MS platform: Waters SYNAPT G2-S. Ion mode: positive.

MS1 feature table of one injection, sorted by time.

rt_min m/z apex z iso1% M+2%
7.36 417.101 3.1e2 - - -
7.36 502.491 3.0e2 - - -
7.38 295.171 3.9e2 - - -
7.39 277.099 3.2e2 - - -
7.39 572.223 3.0e2 - - -
7.41 365.101 3.4e2 - - -
7.41 305.111 3.2e2 - - -
7.43 779.142 3.4e2 - - -
7.44 276.103 5.3e2 - - -
7.44 169.133 4.8e2 - - -
7.44 580.286 4.0e2 - - -
7.44 376.098 3.8e2 - - -
7.44 335.337 3.7e2 - - -
7.46 408.175 4.3e2 - - -
7.48 253.117 4.3e2 - - -
7.50 613.172 5.3e2 1 33 -
7.50 275.089 4.7e2 - - -
7.51 332.056 3.4e2 - - -
7.53 447.128 3.1e2 - - -
7.56 669.349 3.9e2 - - -
7.58 801.236 4.9e2 - - -
7.58 429.083 4.0e2 - - -
7.58 329.097 3.8e2 - - -
7.58 506.208 3.7e2 - - -
7.58 277.102 3.2e2 - - -
7.61 316.076 4.3e2 - - -
7.63 516.533 5.6e2 - - -
7.63 332.186 4.1e2 - - -
7.63 240.229 2.8e2 - - -
7.64 837.226 4.7e2 - - -
7.66 415.149 3.8e2 - - -
7.66 354.279 3.2e2 - - -
7.68 779.138 4.3e2 - - -
7.68 229.047 4.2e2 - - -
7.68 341.015 3.9e2 - - -
7.68 147.009 3.5e2 - - -
7.70 353.213 4.2e2 - - -
7.70 122.080 3.7e2 - - -
7.71 377.087 3.8e2 - - -
7.71 337.143 3.0e2 - - -
7.73 538.155 2.9e2 - - -
7.75 305.061 3.1e2 - - -
7.76 356.066 3.4e2 - - -
7.76 378.189 3.4e2 - - -
7.83 470.129 5.6e2 - - -
7.83 424.192 3.4e2 - - -
7.83 488.502 3.4e2 - - -
7.83 361.126 3.3e2 - - -
7.83 350.195 3.2e2 - - -
7.83 544.159 3.2e2 - - -
7.83 526.423 3.1e2 - - -
7.83 303.100 3.1e2 - - -
7.84 291.081 4.5e2 - - -
7.84 371.114 4.3e2 - - -
7.84 422.190 4.3e2 - - -
7.84 129.101 3.2e2 - - -
7.86 318.072 4.9e2 - - -
7.86 417.162 3.5e2 - - -
7.86 550.246 3.1e2 - - -
7.86 409.176 3.1e2 - - -
7.86 331.094 2.9e2 - - -
7.86 474.129 2.9e2 3 115 -
7.88 454.154 6.0e2 - - -
7.88 415.030 4.9e2 - - -
7.88 387.093 4.7e2 - - -
7.88 764.628 4.4e2 1 72 -
7.88 407.184 3.2e2 - - -
7.88 384.102 3.2e2 - - -
7.88 328.352 3.1e2 - - -
7.90 335.337 4.2e2 - - -
7.90 537.158 3.7e2 - - -
7.90 435.173 3.3e2 - - -
7.91 361.136 4.1e2 - - -
7.91 349.133 3.8e2 - - -
7.91 318.093 3.7e2 - - -
7.91 263.098 3.2e2 - - -
7.93 528.505 4.0e2 - - -
7.93 280.113 3.5e2 - - -
7.95 348.084 3.8e2 - - -
7.95 303.104 3.4e2 - - -
7.95 570.591 3.4e2 - - -
7.96 237.070 4.7e2 - - -
7.96 417.103 4.4e2 - - -
7.96 413.259 4.1e2 - - -
7.96 309.038 3.9e2 - - -
7.96 424.197 3.1e2 - - -
7.96 670.261 2.9e2 - - -
7.98 305.061 4.5e2 - - -
8.00 666.578 2.9e2 - - -
8.02 488.199 5.2e2 - - -
8.02 300.212 5.1e2 - - -
8.02 351.109 3.7e2 - - -
8.02 422.187 3.7e2 - - -
8.02 217.100 3.5e2 - - -
8.02 317.080 3.1e2 - - -
8.02 228.102 3.1e2 - - -
8.02 122.080 3.0e2 - - -
8.03 335.135 5.1e2 - - -
8.03 404.204 4.8e2 - - -
8.03 572.223 4.7e2 - - -
8.03 417.100 4.4e2 - - -
8.03 394.433 4.4e2 - - -
8.03 333.057 4.1e2 - - -
8.03 311.167 4.0e2 - - -
8.03 361.065 3.4e2 - - -
8.03 389.107 3.4e2 - - -
8.03 792.658 3.4e2 - - -
8.03 443.328 2.9e2 - - -
8.05 779.144 5.3e2 1 43 -
8.05 258.076 5.3e2 - - -
8.05 304.081 5.1e2 - - -
8.05 461.199 4.6e2 - - -
8.05 208.094 4.6e2 - - -
8.05 740.384 4.2e2 - - -
8.05 305.112 3.7e2 - - -
8.05 395.188 3.6e2 - - -
8.05 363.367 3.4e2 - - -
8.05 232.094 2.9e2 - - -
8.07 336.149 4.7e2 - - -
8.07 455.139 3.6e2 - - -
8.07 104.069 3.5e2 - - -
8.07 199.105 3.1e2 - - -
8.10 316.085 5.8e2 - - -
8.10 402.403 5.4e2 - - -
8.10 772.343 3.9e2 - - -
8.10 329.098 3.8e2 - - -
8.10 366.403 3.3e2 - - -
8.10 277.099 2.9e2 - - -
8.11 169.047 3.9e2 - - -
8.11 122.058 3.1e2 - - -
8.13 377.086 3.2e2 - - -
8.13 277.067 3.1e2 - - -
8.16 644.483 3.2e2 - - -
8.18 253.044 4.0e2 - - -
8.18 762.364 3.1e2 - - -
8.18 163.073 3.0e2 - - -
8.18 364.137 2.9e2 - - -
8.20 335.337 5.0e2 - - -
8.20 327.375 3.1e2 - - -
8.20 318.097 3.0e2 - - -
8.20 214.086 2.9e2 - - -
8.20 811.418 2.9e2 - - -
8.20 151.114 2.8e2 - - -
8.22 291.080 5.0e2 - - -
8.22 544.168 3.3e2 - - -
8.22 599.225 3.0e2 - - -
8.23 303.083 5.7e2 - - -
8.23 389.392 4.3e2 - - -
8.23 286.306 3.1e2 - - -
8.23 122.079 3.0e2 - - -
8.25 319.126 3.7e2 - - -
8.25 348.084 3.2e2 - - -
8.27 332.054 4.0e2 - - -
8.27 395.162 3.6e2 - - -
8.27 240.229 3.3e2 - - -
8.27 706.321 3.1e2 - - -
8.28 332.058 5.0e2 - - -
8.28 415.032 3.4e2 - - -
8.28 318.092 2.9e2 - - -
8.30 468.381 4.4e2 - - -
8.30 701.304 3.9e2 - - -
8.30 764.636 3.0e2 - - -
8.32 417.162 4.7e2 - - -
8.32 322.163 4.2e2 - - -
8.32 772.341 3.2e2 - - -
8.32 247.163 2.8e2 - - -
8.34 447.133 4.8e2 - - -
8.34 275.089 3.7e2 - - -
8.36 407.331 3.5e2 - - -
8.36 556.236 3.5e2 - - -
8.36 225.142 3.5e2 - - -
8.38 253.115 4.2e2 - - -
8.38 190.141 3.9e2 - - -
8.38 429.234 3.4e2 - - -
8.40 506.270 5.8e2 - - -
8.40 397.136 4.5e2 - - -
8.40 447.127 3.9e2 - - -
8.40 630.275 3.5e2 - - -
8.40 347.308 3.3e2 - - -
8.40 213.084 3.3e2 - - -
8.40 301.068 3.1e2 - - -
8.40 285.213 3.1e2 - - -
8.40 415.075 3.0e2 - - -
8.40 488.139 3.0e2 - - -
8.42 326.372 5.7e2 - - -
8.42 417.101 5.4e2 - - -
8.42 580.286 3.3e2 - - -
8.43 801.234 3.5e2 - - -
8.45 665.569 4.5e2 - - -
8.45 408.356 3.5e2 - - -
8.45 317.102 3.1e2 - - -
8.47 286.068 5.8e2 - - -
8.47 454.156 5.7e2 - - -
8.47 460.471 4.2e2 - - -
8.47 232.096 3.4e2 - - -
8.47 429.084 3.3e2 - - -
8.47 811.419 3.2e2 - - -
8.47 366.156 2.8e2 - - -
8.48 448.127 4.1e2 - - -
8.48 236.086 3.8e2 - - -
8.48 163.073 3.4e2 - - -
8.48 472.445 3.3e2 - - -
8.48 779.134 3.0e2 - - -
8.48 389.105 2.9e2 - - -
8.50 333.051 4.0e2 - - -
8.50 122.080 3.5e2 - - -
8.50 843.381 3.0e2 - - -
8.52 295.171 4.3e2 - - -
8.52 378.189 4.0e2 - - -
8.52 328.352 3.2e2 - - -
8.52 674.306 2.9e2 - - -
8.52 417.158 2.9e2 - - -
8.54 303.062 5.6e2 - - -
8.54 559.235 4.1e2 - - -
8.54 331.097 3.4e2 - - -
8.54 322.160 3.3e2 - - -
8.54 233.044 3.2e2 - - -
8.54 670.263 2.9e2 - - -
8.55 258.076 5.2e2 - - -
8.55 705.120 2.8e2 - - -
8.57 124.085 5.8e2 - - -
8.57 290.067 5.4e2 - - -
8.57 111.090 5.3e2 - - -
8.57 603.273 4.7e2 - - -
8.57 493.224 3.1e2 - - -
8.59 431.158 5.7e2 - - -
8.59 528.190 5.2e2 - - -
8.59 277.114 4.6e2 - - -
8.59 345.093 4.2e2 - - -
8.59 357.092 4.2e2 - - -
8.59 364.136 3.4e2 - - -
8.60 401.211 4.8e2 - - -
8.60 389.392 4.4e2 - - -
8.60 277.100 3.9e2 - - -
8.60 318.094 3.8e2 - - -
8.60 223.105 3.0e2 - - -
8.60 686.238 3.0e2 - - -
8.60 181.167 2.9e2 - - -
8.65 228.104 3.8e2 - - -
8.65 644.484 3.8e2 - - -
8.67 688.195 5.9e2 - - -
8.68 217.102 3.7e2 - - -
8.68 311.133 3.0e2 - - -
8.70 530.520 5.5e2 - - -
8.70 377.095 5.0e2 - - -
8.70 345.108 3.1e2 - - -
8.74 570.588 3.2e2 - - -
8.77 341.013 4.4e2 - - -
8.77 403.090 4.4e2 - - -
8.77 424.196 3.8e2 - - -
8.77 614.476 3.0e2 - - -
8.79 275.089 3.5e2 - - -
8.82 285.334 4.3e2 - - -
8.82 577.243 4.0e2 - - -
8.82 353.212 3.6e2 - - -
8.82 305.114 3.5e2 - - -
8.82 294.139 3.1e2 - - -
8.82 474.180 2.9e2 - - -
8.84 380.200 3.4e2 - - -
8.87 297.142 3.1e2 - - -
8.87 317.083 3.0e2 - - -
8.90 387.092 5.9e2 - - -
8.90 506.209 4.6e2 - - -
8.90 347.068 4.1e2 - - -
8.90 332.053 3.8e2 - - -
8.90 232.094 3.2e2 - - -
8.90 357.092 3.2e2 - - -
8.90 395.191 3.0e2 - - -
8.92 377.086 5.3e2 - - -
8.92 837.225 5.0e2 - - -
8.92 286.071 4.7e2 - - -
8.92 559.232 4.2e2 - - -
8.92 407.183 3.8e2 - - -
8.92 303.097 3.4e2 - - -
8.92 474.460 3.0e2 - - -
8.94 599.226 5.5e2 - - -
8.94 361.138 4.2e2 - - -
8.94 799.243 3.6e2 - - -
8.94 163.073 3.1e2 - - -
8.94 738.613 3.1e2 - - -
8.94 689.188 3.0e2 - - -
8.95 236.088 4.7e2 - - -
8.95 311.166 4.3e2 - - -
8.95 415.075 3.2e2 - - -
8.95 409.175 3.0e2 - - -
8.95 366.152 3.0e2 - - -
8.97 316.084 5.8e2 - - -
8.97 615.200 3.7e2 - - -
8.97 489.313 3.7e2 - - -
8.97 413.261 3.6e2 - - -
8.97 474.130 3.5e2 - - -
8.97 391.149 3.0e2 - - -
8.99 361.082 3.2e2 - - -
8.99 237.071 3.0e2 - - -
9.00 335.136 5.1e2 - - -
9.00 765.630 3.5e2 - - -
9.00 556.234 2.9e2 - - -
9.02 670.262 4.4e2 - - -
9.02 706.319 3.0e2 - - -
9.04 455.139 3.8e2 - - -
9.04 580.284 3.7e2 - - -
9.04 253.044 3.5e2 - - -
9.04 328.353 3.3e2 - - -
9.04 247.162 3.3e2 - - -
9.06 401.126 5.8e2 - - -
9.06 272.091 5.4e2 - - -
9.06 688.192 5.1e2 - - -
9.06 512.410 5.1e2 - - -
9.06 349.324 4.2e2 - - -
9.06 277.067 3.6e2 - - -
9.06 295.168 3.3e2 - - -
9.06 231.027 3.2e2 - - -
9.06 306.043 3.2e2 - - -
9.06 363.305 3.0e2 - - -
9.06 388.121 2.9e2 - - -
9.07 289.086 5.3e2 - - -
9.07 291.082 5.3e2 - - -
9.07 801.236 3.1e2 - - -
9.07 263.096 2.9e2 - - -
9.09 335.336 5.5e2 - - -
9.09 232.063 5.5e2 - - -
9.09 779.138 4.1e2 1 74 -
9.09 843.378 3.8e2 - - -
9.09 273.074 3.6e2 - - -
9.09 252.121 3.5e2 - - -
9.11 472.442 3.0e2 - - -
9.12 322.163 5.5e2 - - -
9.12 516.532 5.4e2 - - -
9.12 331.094 3.8e2 - - -
9.14 317.080 3.8e2 - - -
9.14 172.040 3.2e2 - - -
9.14 688.509 3.0e2 - - -
9.14 556.237 2.9e2 - - -
9.14 337.230 2.8e2 - - -
9.17 348.082 6.0e2 - - -
9.17 335.135 4.9e2 - - -
9.17 460.471 4.5e2 - - -
9.17 303.102 4.1e2 - - -
9.17 163.073 4.1e2 - - -
9.17 333.053 3.8e2 - - -
9.17 365.106 3.5e2 - - -
9.17 389.107 3.4e2 - - -
9.19 265.022 3.7e2 - - -
9.19 312.358 3.2e2 - - -
9.19 424.201 3.1e2 - - -
9.19 404.097 3.1e2 - - -
9.19 313.156 2.9e2 - - -
9.20 258.275 5.7e2 - - -
9.20 230.137 3.2e2 - - -
9.20 199.178 3.1e2 - - -
9.20 471.111 2.9e2 - - -
9.22 447.133 4.2e2 - - -
9.22 302.041 3.4e2 - - -
9.24 222.071 5.8e2 - - -
9.24 506.269 5.4e2 1 50 -
9.24 277.067 5.1e2 - - -
9.24 295.171 3.6e2 - - -
9.26 762.196 4.8e2 - - -
9.26 361.124 4.5e2 - - -
9.26 237.070 4.5e2 - - -
9.26 228.102 4.4e2 - - -
9.26 186.071 4.1e2 - - -
9.26 800.235 3.4e2 - - -
9.26 301.069 3.1e2 - - -
9.27 332.053 4.8e2 - - -
9.27 308.182 4.1e2 - - -
9.27 588.199 3.9e2 - - -
9.27 305.111 3.8e2 - - -
9.27 545.166 3.3e2 - - -
9.27 333.057 2.8e2 - - -
9.29 468.382 5.0e2 - - -
9.29 417.098 4.8e2 - - -
9.29 353.211 3.9e2 - - -
9.29 580.287 3.7e2 - - -
9.29 648.280 3.5e2 - - -
9.29 357.095 3.3e2 - - -
9.29 356.066 2.8e2 - - -
9.31 354.280 4.0e2 - - -
9.31 395.188 3.4e2 - - -
9.31 489.312 3.1e2 - - -
9.32 326.099 3.8e2 - - -
9.32 630.273 3.6e2 - - -
9.32 623.296 3.5e2 - - -
9.32 429.082 3.2e2 - - -
9.34 615.199 4.6e2 - - -
9.34 306.040 3.5e2 - - -
9.34 280.092 3.0e2 - - -
9.36 351.149 5.8e2 - - -
9.36 536.161 4.9e2 - - -
9.36 444.172 4.2e2 - - -
9.36 530.522 3.8e2 - - -
9.36 116.069 3.8e2 - - -
9.36 275.088 3.7e2 - - -
9.36 362.123 2.9e2 - - -
9.38 260.090 6.0e2 - - -
9.38 174.884 5.7e2 - - -
9.38 152.068 5.6e2 - - -
9.38 227.001 5.4e2 - - -
9.38 397.133 5.4e2 - - -
9.38 404.203 5.1e2 - - -
